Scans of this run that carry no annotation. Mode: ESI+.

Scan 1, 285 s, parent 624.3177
strong (>30%): 624.3198
medium (5-30%): 511.1936 512.1945 568.2563
weak (<5%): 224.0556 337.1856 455.1271 456.1305 510.1877 567.2517

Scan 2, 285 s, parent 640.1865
strong (>30%): 623.3172
medium (5-30%): 455.1292 510.1904 511.1928 566.2529 567.2552 622.3154
weak (<5%): 336.1811 454.1272 509.1859

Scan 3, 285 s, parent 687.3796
strong (>30%): 627.3185
medium (5-30%): 645.3220 646.3033 687.3811
weak (<5%): 626.3243 646.3393

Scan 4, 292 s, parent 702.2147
strong (>30%): 355.0692 371.1011 429.0906 445.1212 644.2972 702.2133
medium (5-30%): 223.0633 281.0492 341.0164 643.2892

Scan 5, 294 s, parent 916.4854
strong (>30%): 621.3096 638.3379
medium (5-30%): 565.2490
weak (<5%): 279.1592 509.1837

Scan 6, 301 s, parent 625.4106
strong (>30%): 625.4054
medium (5-30%): 105.0695
weak (<5%): 119.0848

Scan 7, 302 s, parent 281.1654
strong (>30%): 149.0237 150.0269 151.0280
medium (5-30%): 206.0883 207.0913 281.1665
weak (<5%): 121.0288 122.0312 205.0835 221.0052

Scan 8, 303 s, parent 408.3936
strong (>30%): 149.0228 391.2848
medium (5-30%): 167.0344 279.1580
weak (<5%): 71.0863 113.1335 261.1482 408.3945

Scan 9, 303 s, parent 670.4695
strong (>30%): 385.2960 519.3727 653.4531 670.4689
medium (5-30%): 119.0857 239.2375 501.3564 625.4023
weak (<5%): 135.0803 617.5260

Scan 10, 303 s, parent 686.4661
strong (>30%): 279.1596 391.2859
medium (5-30%): 149.0225 167.0324 205.0847 408.3116 645.2925 686.4684
weak (<5%): 113.1328 261.1509

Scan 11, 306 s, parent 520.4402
strong (>30%): 88.1116 503.3120 520.4408
medium (5-30%): 102.1306 184.0658 447.2908 460.3880 502.3481
weak (<5%): 240.2487 386.2864

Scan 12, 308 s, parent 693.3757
strong (>30%): 302.1428 414.2708 415.2734
medium (5-30%): 59.0610 88.1145 301.1414 303.1455 413.2519 413.2726
weak (<5%): 301.1963

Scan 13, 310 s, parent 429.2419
strong (>30%): 429.2406
medium (5-30%): 165.0895
weak (<5%): 133.0640 163.1139

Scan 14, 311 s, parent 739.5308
strong (>30%): 739.5305
medium (5-30%): 514.4542 556.4636 616.4291 638.4409 638.4643 680.4388 680.4678 697.5115 697.5412

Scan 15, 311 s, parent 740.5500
strong (>30%): 350.3453 638.4551 681.4468 697.5157 697.5403 698.5281 722.5128 722.5513
medium (5-30%): 557.4730 682.5486

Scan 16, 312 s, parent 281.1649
strong (>30%): 149.0237 150.0268 151.0275
medium (5-30%): 206.0902 207.0920 281.1648
weak (<5%): 121.0275 122.0321 123.0380 205.0887

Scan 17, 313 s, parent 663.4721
strong (>30%): 663.4745
medium (5-30%): 59.0615 551.3403
weak (<5%): 184.0759 607.3819 607.4028

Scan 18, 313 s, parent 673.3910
strong (>30%): 184.0708 638.5079
medium (5-30%): 656.1030

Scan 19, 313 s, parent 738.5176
strong (>30%): 697.5193
medium (5-30%): 184.0750 185.0770 514.4710 549.4981 638.4261 638.4581 638.4887 697.5469 698.5472

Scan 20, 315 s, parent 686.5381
strong (>30%): 279.1592 391.2858 675.5426
medium (5-30%): 149.0221 167.0346 184.0706 205.0863 261.1508 514.4618 638.4531

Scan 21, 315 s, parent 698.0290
strong (>30%): 514.4590 638.4500
medium (5-30%): 515.4654 639.4551 698.0277
weak (<5%): 474.4690 696.3057

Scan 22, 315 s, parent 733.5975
strong (>30%): 675.5441 733.5917
medium (5-30%): 184.0720
weak (<5%): 455.3116

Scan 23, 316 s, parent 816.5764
strong (>30%): 816.5822
medium (5-30%): 184.0736 219.1792 688.3934 743.4407 756.5473 758.5479 758.5804
weak (<5%): 756.5984 798.5815

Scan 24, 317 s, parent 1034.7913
strong (>30%): 697.5356 1034.7805
medium (5-30%): 413.2635 638.4511 643.2933 644.2860 644.3058
weak (<5%): 414.2799 638.4333 643.3327

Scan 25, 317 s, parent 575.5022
strong (>30%): 575.5048
medium (5-30%): 149.0218 205.0863 279.1592 280.1653
weak (<5%): 119.0843 150.0214 206.0896 297.1936 319.2223

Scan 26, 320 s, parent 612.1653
strong (>30%): 281.0531 297.0831 355.0726 612.1589
medium (5-30%): 207.0331 223.0634 299.0665 371.1089 373.0794 595.1332

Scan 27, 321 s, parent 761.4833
strong (>30%): 703.5648
medium (5-30%): 184.0723 185.0754 219.1756 664.4741 702.5582 723.5416 731.5363 744.4412 744.4722

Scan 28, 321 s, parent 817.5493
strong (>30%): 817.5419
medium (5-30%): 219.1743 564.3441 632.3351 688.3956 744.4600 782.5172
weak (<5%): 217.1559 346.1743 759.5708

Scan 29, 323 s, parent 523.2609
strong (>30%): 523.2655
medium (5-30%): 159.0199 159.0819 215.0807
weak (<5%): 107.0504 116.0628 131.0543 131.0810 131.0931 253.1249

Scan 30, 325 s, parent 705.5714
strong (>30%): 705.5634
medium (5-30%): 184.0734 185.0743 186.0764
weak (<5%): 187.0792 187.0921 188.0771 340.3493 366.3676

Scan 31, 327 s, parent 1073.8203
strong (>30%): 723.5355 1073.8202
medium (5-30%): 664.4760
weak (<5%): 453.3431 707.5781 721.2266

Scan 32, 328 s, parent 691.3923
strong (>30%): 413.2666 691.3995
medium (5-30%): 184.0720 301.1404
weak (<5%): 185.0769

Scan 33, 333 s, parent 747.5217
strong (>30%): 689.5585
medium (5-30%): 184.0737 301.1420 469.3713
weak (<5%): 469.3226

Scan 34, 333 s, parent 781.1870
strong (>30%): 184.0728
medium (5-30%): 125.0017 185.0778 373.0822 711.5425 721.4878
weak (<5%): 358.0581 375.1050 432.0966 746.1689

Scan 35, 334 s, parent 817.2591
strong (>30%): 817.2593
medium (5-30%): 219.1745 744.4619 800.5216
weak (<5%): 59.0650 179.1083 220.1775 221.1787 758.5242

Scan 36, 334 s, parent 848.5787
strong (>30%): 848.5844
medium (5-30%): 506.4961 665.5132 789.5099 830.6000
weak (<5%): 250.2527 488.4893 524.4868 524.5153 788.5363

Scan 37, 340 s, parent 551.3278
strong (>30%): 439.2017 495.2661 551.3242
medium (5-30%): 327.0782 383.1413

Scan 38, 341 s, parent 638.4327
strong (>30%): 621.3098 638.4317
medium (5-30%): 88.1118 509.1849 565.2480
weak (<5%): 223.0497 279.1177 335.1766 354.1831 453.1205

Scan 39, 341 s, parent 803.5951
strong (>30%): 219.1741 220.1774 786.5312
medium (5-30%): 221.1803 730.4678
weak (<5%): 203.1417 801.0020

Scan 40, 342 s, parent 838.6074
strong (>30%): 780.5493 838.6025
medium (5-30%): 184.0717 578.5220
weak (<5%): 753.5209 778.0601 820.5980 820.6353

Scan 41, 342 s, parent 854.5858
strong (>30%): 577.5186 854.5739
medium (5-30%): 836.6155 837.5517
weak (<5%): 184.0726

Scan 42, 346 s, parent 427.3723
strong (>30%): 185.1160 427.3760
medium (5-30%): 139.1111 165.0914 203.1302 297.2357 315.2511 383.1811
weak (<5%): 344.9852 383.1604

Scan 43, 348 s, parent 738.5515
strong (>30%): 738.5592
medium (5-30%): 555.4922 597.4870 679.4940
weak (<5%): 184.0722 311.2452 554.4847 678.4653 678.4999 736.1923

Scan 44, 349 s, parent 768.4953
strong (>30%): 768.4953
medium (5-30%): 184.0735 709.4184
weak (<5%): 162.9579 579.5339 585.4281 627.5228 726.5677 750.5284 750.5651

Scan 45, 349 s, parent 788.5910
strong (>30%): 730.5371 788.5870
medium (5-30%): 184.0728

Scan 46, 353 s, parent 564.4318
strong (>30%): 547.3903 547.4125 564.4353
medium (5-30%): 102.9854 120.9976 193.0173 289.1861 361.2038 379.2143 547.3320

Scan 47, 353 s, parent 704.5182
strong (>30%): 184.0732 185.0761
medium (5-30%): 686.5696 702.3337
weak (<5%): 86.0975 125.0000

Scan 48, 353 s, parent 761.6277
strong (>30%): 703.5753
medium (5-30%): 184.0729 761.6204

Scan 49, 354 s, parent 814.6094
strong (>30%): 756.5563
medium (5-30%): 184.0727 814.6029

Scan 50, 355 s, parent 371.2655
strong (>30%): 362.2641 371.2631
medium (5-30%): 118.9306 136.9373 162.9446 241.1753 264.2654 356.2625
weak (<5%): 129.0545 222.0284

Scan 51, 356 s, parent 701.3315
strong (>30%): 184.0742

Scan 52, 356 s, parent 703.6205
strong (>30%): 184.0731
medium (5-30%): 125.0000 184.8567 184.9626 185.0660 185.1684 685.5648 701.3350
weak (<5%): 86.0977 502.4989

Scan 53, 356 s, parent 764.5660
strong (>30%): 764.5599
medium (5-30%): 184.0721 542.5064 623.5021 666.4831 706.5818 725.5582 726.5557 733.5295 734.5325

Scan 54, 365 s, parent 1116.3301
strong (>30%): 725.5598 1116.3322
medium (5-30%): 666.4929 726.5782 751.5758 804.5516
weak (<5%): 542.4877 666.4597 692.4807 726.5485

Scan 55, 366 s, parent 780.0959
strong (>30%): 184.0732
medium (5-30%): 596.4771 720.4780 778.0781

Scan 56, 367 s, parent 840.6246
strong (>30%): 782.5711
medium (5-30%): 184.0730 840.6221

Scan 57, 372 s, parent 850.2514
strong (>30%): 850.2529
medium (5-30%): 281.0501 341.0165 355.0699 371.1010 429.0894 445.1221 815.2165
weak (<5%): 503.1084 519.1426

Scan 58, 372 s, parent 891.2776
strong (>30%): 891.2849
medium (5-30%): 614.5576 806.5840 808.5795 820.5795 832.5628 832.5967 833.5780 833.6090 874.5944

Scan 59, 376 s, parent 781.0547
strong (>30%): 184.0721 597.4787 781.0540
medium (5-30%): 478.3212 550.3174 597.5035 721.4743 722.4634 754.5712 778.5605

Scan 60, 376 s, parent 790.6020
strong (>30%): 184.0737 732.5533
medium (5-30%): 605.5445 649.5206 782.5657
weak (<5%): 649.5586

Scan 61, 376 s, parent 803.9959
strong (>30%): 184.0729 621.4825 745.4821 782.5687 783.5717
medium (5-30%): 185.0732 599.5134 782.6064 784.5649 784.5916

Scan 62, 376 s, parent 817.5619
strong (>30%): 759.5707
medium (5-30%): 184.0719 758.5653 805.5527 806.5791
weak (<5%): 185.0767 804.5606 805.5922 806.5288

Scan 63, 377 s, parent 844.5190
strong (>30%): 844.5288
medium (5-30%): 785.4304 785.4572
weak (<5%): 184.0742 627.5433 785.5092 786.5903 786.6132 827.4554

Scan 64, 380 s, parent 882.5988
strong (>30%): 605.5506
medium (5-30%): 782.5657 865.5734
weak (<5%): 184.0741 865.6149

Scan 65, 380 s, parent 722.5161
strong (>30%): 722.5179
medium (5-30%): 184.0737 359.2556 364.2616 704.5096
weak (<5%): 131.0800 364.2836 482.2721 581.4734 581.5178

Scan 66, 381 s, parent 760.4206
strong (>30%): 184.0727 185.0759
medium (5-30%): 186.0772 758.1502
weak (<5%): 124.9996

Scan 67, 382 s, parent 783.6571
strong (>30%): 184.0726 185.0754
medium (5-30%): 124.9993 781.0749
weak (<5%): 86.0971 496.3409 497.3417

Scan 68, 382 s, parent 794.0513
strong (>30%): 184.0717 783.5716
medium (5-30%): 185.0736 605.5637 608.5695 745.4767 758.5782 759.5637 780.5801 782.5697

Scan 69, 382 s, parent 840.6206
strong (>30%): 655.5687 782.5693
medium (5-30%): 184.0724 699.5353

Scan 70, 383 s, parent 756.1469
strong (>30%): 184.0735
medium (5-30%): 185.0775
weak (<5%): 86.0991

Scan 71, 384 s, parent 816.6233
strong (>30%): 758.5695
medium (5-30%): 184.0728

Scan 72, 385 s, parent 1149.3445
strong (>30%): 758.5682 759.5739 780.5505 781.5568 782.5594 1149.3380
medium (5-30%): 184.0730 722.4818 759.6067 760.5710

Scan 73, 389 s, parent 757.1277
strong (>30%): 184.0717
medium (5-30%): 185.0830 478.3433
weak (<5%): 124.9968 125.0053 185.0706 575.4957 696.4724 754.1063

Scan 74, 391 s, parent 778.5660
strong (>30%): 778.5627
medium (5-30%): 184.0714 579.5313 637.5193
weak (<5%): 637.5588 758.5654

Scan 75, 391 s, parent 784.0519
strong (>30%): 184.0726
medium (5-30%): 782.0837
weak (<5%): 124.9994 185.0742

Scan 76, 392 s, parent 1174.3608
strong (>30%): 758.5731 780.5532 784.5771 806.5701 1174.3489
medium (5-30%): 184.0716 759.5612 782.5565 785.5946 807.5615

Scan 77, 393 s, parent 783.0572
strong (>30%): 184.0733
weak (<5%): 124.9998 185.0764 758.5749 759.5694 780.5511 781.5523

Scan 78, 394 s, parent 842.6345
strong (>30%): 784.5863
medium (5-30%): 184.0732 842.6338

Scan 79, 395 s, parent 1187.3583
strong (>30%): 784.5834 806.5695 1187.3580
medium (5-30%): 623.4943 785.5827 807.5694
weak (<5%): 780.5692 782.5449 808.6077 830.5611

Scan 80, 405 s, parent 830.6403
strong (>30%): 772.5828
medium (5-30%): 184.0729 647.5057 771.4933
weak (<5%): 743.5742

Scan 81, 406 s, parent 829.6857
strong (>30%): 184.0736 742.5830 771.5943
medium (5-30%): 465.3462 649.6202 667.6458 742.5609 744.5926 771.6276 784.5663

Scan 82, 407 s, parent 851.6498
strong (>30%): 793.5920
medium (5-30%): 184.0728 768.5915 792.5773
weak (<5%): 734.5918 783.5769 793.6541 833.5507

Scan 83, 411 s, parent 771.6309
strong (>30%): 184.0729 760.5818
medium (5-30%): 185.0755 599.4976 723.4925
weak (<5%): 186.0763 577.5057 630.5474 761.5874

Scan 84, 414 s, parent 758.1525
strong (>30%): 184.0737
weak (<5%): 125.0008 185.0767

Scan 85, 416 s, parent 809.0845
strong (>30%): 184.0729
medium (5-30%): 625.5157 749.5120
weak (<5%): 125.0004 626.5316 750.5093 791.6448

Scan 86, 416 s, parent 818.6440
strong (>30%): 184.0725 760.5823
medium (5-30%): 633.5811 677.5429 810.6023

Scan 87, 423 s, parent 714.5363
strong (>30%): 714.5437
medium (5-30%): 325.2747 337.2735 339.2905 376.2650 378.2767 573.5244
weak (<5%): 390.2778 448.2857 462.3131

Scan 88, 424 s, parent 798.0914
strong (>30%): 184.0737 786.6023 787.6046
medium (5-30%): 185.0773 625.5273 749.5093 798.0889
weak (<5%): 626.5137 750.4984 750.5234

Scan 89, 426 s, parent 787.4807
strong (>30%): 184.0731 185.0760
medium (5-30%): 125.0002 785.0941
weak (<5%): 86.0978 525.3727

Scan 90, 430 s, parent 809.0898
strong (>30%): 184.0730 625.5171 749.5054
medium (5-30%): 146.9816 603.5335 626.5157 750.5135

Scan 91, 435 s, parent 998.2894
strong (>30%): 998.2856
medium (5-30%): 281.0502 341.0208 355.0718 371.1030 429.0889 445.1217 503.1105 963.2560
weak (<5%): 519.1368

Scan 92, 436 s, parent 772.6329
strong (>30%): 184.0732 574.5540 592.5643 631.5565 754.6207
medium (5-30%): 185.0763 264.2672 562.5597 630.5518
weak (<5%): 629.5458

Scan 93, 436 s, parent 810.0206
strong (>30%): 184.0729
medium (5-30%): 626.5147 750.5169
weak (<5%): 604.5315 791.6456

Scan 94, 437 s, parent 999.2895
strong (>30%): 999.2938
medium (5-30%): 281.0449 341.0163 355.0711 371.1035 372.0969 429.0851 430.0961 445.1206 964.2567

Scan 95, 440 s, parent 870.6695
strong (>30%): 812.6155
medium (5-30%): 184.0727
weak (<5%): 685.6141

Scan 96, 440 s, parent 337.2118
strong (>30%): 59.0632 337.2127
weak (<5%): 279.0833 279.0986

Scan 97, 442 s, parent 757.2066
strong (>30%): 264.2682 576.5693 738.6223 739.6306
medium (5-30%): 558.5613 577.5737 594.5829
weak (<5%): 252.2683 265.2722 546.5562

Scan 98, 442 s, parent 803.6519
strong (>30%): 184.0724 579.5330
medium (5-30%): 185.0752 186.0777 219.1741 225.1003 385.2710 386.2811 413.2669 662.5581

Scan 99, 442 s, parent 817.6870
strong (>30%): 184.0727 759.6348
medium (5-30%): 185.0790 465.3374 632.5655 758.5140 758.5940 759.5513 759.5751 799.6432

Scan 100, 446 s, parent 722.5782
strong (>30%): 581.5392
medium (5-30%): 579.5333 580.5382

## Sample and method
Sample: run type: pooled QC
Data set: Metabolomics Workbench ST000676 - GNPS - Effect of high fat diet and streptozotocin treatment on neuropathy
